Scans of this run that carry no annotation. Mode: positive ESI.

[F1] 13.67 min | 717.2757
455.178   0.092; 456.187   0.066; 483.174   0.202; 501.221   0.048; 527.164   0.260; 528.168   0.188; 529.215   0.084; 539.201   0.192; 540.203   0.323; 557.246   0.287; 585.244   1.000; 586.247   0.411; 602.282   0.060; 629.233   0.188; 630.277   0.365; 643.249   0.391; 658.266   0.170; 671.245   0.077

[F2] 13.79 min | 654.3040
184.074   0.086; 493.226   1.000; 495.242   0.167; 537.255   0.203; 539.232   0.073; 547.238   0.087; 548.240   0.333; 551.269   0.253; 553.249   0.556; 565.248   0.064; 579.265   0.135; 594.282   0.071; 597.274   0.119; 607.257   0.413; 608.265   0.151; 611.289   0.286; 622.285   0.099; 654.309   0.577

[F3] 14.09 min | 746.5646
87.045   0.125; 89.061   1.000; 133.088   0.450; 177.115   0.052

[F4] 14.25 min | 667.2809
517.223   0.499; 535.233   0.211; 551.228   0.047; 561.212   0.097; 579.224   1.000; 593.239   0.044; 621.234   0.055

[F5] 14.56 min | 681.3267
86.096   0.097; 184.073   1.000; 185.077   0.146; 503.246   0.134; 549.287   0.132; 575.264   0.043; 593.279   0.277

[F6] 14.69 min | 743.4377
93.071   0.041; 97.029   0.043; 147.119   0.056; 247.135   0.046; 335.260   0.042; 465.216   1.000; 519.301   0.423; 743.443   0.654

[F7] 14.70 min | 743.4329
85.029   0.052; 93.071   0.060; 95.087   0.051; 97.029   0.042; 243.088   0.053; 247.135   0.073; 335.263   0.064; 465.220   1.000; 519.304   0.465; 581.392   0.062

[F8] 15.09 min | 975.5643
141.952   0.063; 149.133   0.047; 194.172   0.058; 212.127   0.059; 225.213   0.068; 347.094   0.137; 405.135   0.130; 519.294   0.163; 681.345   0.881; 697.341   0.456; 813.512   0.245; 975.563   1.000

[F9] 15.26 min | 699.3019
333.151   0.173; 475.219   0.182; 491.217   0.138; 492.221   0.083; 496.249   0.055; 507.251   0.053; 521.253   0.060; 523.238   0.105; 536.250   0.278; 537.258   0.189; 538.265   0.628; 539.273   0.167; 549.256   0.080; 565.253   1.000; 566.255   0.112; 593.246   0.084; 596.119   0.058; 625.272   0.107

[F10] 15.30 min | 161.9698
73.028   0.376; 127.018   1.000; 146.096   0.644; 147.087   0.447; 147.104   0.569

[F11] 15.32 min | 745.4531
85.029   0.071; 89.060   0.062; 93.071   0.043; 95.086   0.081; 105.071   0.050; 109.103   0.071; 121.102   0.046; 127.040   0.040; 243.089   0.069; 337.279   0.169; 465.217   0.749; 521.316   0.961; 583.408   0.060; 745.460   1.000

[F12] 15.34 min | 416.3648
150.068   0.238; 151.075   1.000; 152.083   0.097; 164.083   0.042; 191.107   0.229

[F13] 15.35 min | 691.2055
477.138   0.767; 503.127   0.077; 504.132   0.091; 505.134   0.581; 532.118   0.324; 533.128   0.191; 545.128   0.307; 559.142   0.069; 575.265   0.098; 577.195   0.042; 605.184   0.187; 633.181   1.000; 635.285   0.110

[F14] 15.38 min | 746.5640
87.046   0.127; 89.054   0.148; 89.061   1.000; 133.088   0.417; 177.115   0.049; 465.220   0.064; 466.224   0.066; 522.323   0.096

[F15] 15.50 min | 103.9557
58.065   0.342; 60.080   1.000; 62.929   0.457

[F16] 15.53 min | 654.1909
494.152   0.243; 504.247   0.093; 521.136   0.144; 522.137   0.061; 522.258   0.060; 537.171   0.046; 565.245   0.114; 566.248   1.000; 594.168   0.443

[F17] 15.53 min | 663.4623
138.055   0.030; 272.873   0.030; 383.141   0.080; 439.204   0.330; 489.163   0.033; 495.266   0.531; 541.846   0.028; 551.330   0.045; 622.672   0.029; 663.464   1.000

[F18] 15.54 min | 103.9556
58.065   0.302; 59.073   0.109; 60.081   1.000; 62.929   0.450

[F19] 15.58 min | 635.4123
474.202   0.051; 475.212   0.115; 547.263   0.104; 575.265   1.000; 576.267   0.054; 607.286   0.041

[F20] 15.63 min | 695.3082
462.241   0.104; 507.239   0.514; 515.208   0.099; 516.215   0.075; 517.223   0.101; 535.270   0.156; 561.247   0.088; 579.266   0.325; 580.288   0.063; 589.245   0.278; 590.253   0.080; 593.276   0.216; 606.248   0.202; 607.286   0.194; 608.299   1.000; 621.270   0.082; 635.286   0.284; 649.266   0.079

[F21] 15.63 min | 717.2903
89.061   0.111; 95.087   0.053; 133.088   0.057; 530.232   0.048; 543.238   0.046; 557.261   0.066; 558.265   0.300; 601.250   0.062; 602.255   0.360; 608.305   0.161; 612.242   0.096; 613.246   0.367; 616.268   0.072; 629.248   0.209; 630.287   0.653; 631.294   1.000; 658.281   0.137; 672.256   0.044

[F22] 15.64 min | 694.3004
89.939   0.049; 135.105   0.043; 265.111   0.049; 463.992   0.055; 515.206   0.060; 517.225   0.119; 561.248   0.125; 579.261   0.287; 607.291   1.000

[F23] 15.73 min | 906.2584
149.046   0.623; 167.056   0.242; 221.086   0.522; 225.044   0.442; 227.024   0.139; 239.097   0.479; 268.981   0.132; 281.053   0.326; 283.031   0.077; 285.012   0.526; 299.064   0.734; 305.982   0.172; 324.988   0.108; 341.020   0.384; 344.979   0.177; 355.073   0.423; 359.031   1.000; 418.999   0.160

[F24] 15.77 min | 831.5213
333.203   0.222; 337.273   0.050; 439.198   0.043; 453.208   0.071; 521.308   1.000; 551.282   0.556; 719.434   0.055; 733.445   0.058; 831.521   0.953

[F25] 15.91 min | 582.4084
281.295   0.250; 282.279   1.000; 299.306   0.258

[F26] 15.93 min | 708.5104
383.150   0.044; 439.213   0.303; 495.277   1.000; 551.340   0.355; 607.403   0.055; 708.510   0.113

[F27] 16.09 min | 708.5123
89.061   0.044; 383.150   0.067; 439.213   0.286; 495.277   1.000; 551.340   0.356; 607.404   0.063; 708.509   0.107

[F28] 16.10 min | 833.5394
258.316   0.035; 335.219   0.202; 337.275   0.045; 521.308   0.870; 553.299   0.499; 733.454   0.051; 833.538   1.000

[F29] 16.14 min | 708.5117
89.061   0.060; 383.149   0.050; 439.213   0.305; 495.277   1.000; 551.340   0.363; 607.406   0.059; 708.510   0.092

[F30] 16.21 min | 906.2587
149.044   0.506; 167.055   0.230; 221.084   0.520; 225.043   0.473; 227.022   0.112; 239.095   0.448; 268.979   0.142; 281.051   0.249; 285.010   0.572; 299.062   0.625; 324.987   0.107; 341.017   0.298; 344.976   0.200; 355.069   0.395; 359.028   1.000; 400.984   0.089; 415.038   0.078; 418.995   0.197

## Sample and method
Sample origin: Piper fimbriulatum
Method: Orbitrap ID-X, LC-MS/MS
Study: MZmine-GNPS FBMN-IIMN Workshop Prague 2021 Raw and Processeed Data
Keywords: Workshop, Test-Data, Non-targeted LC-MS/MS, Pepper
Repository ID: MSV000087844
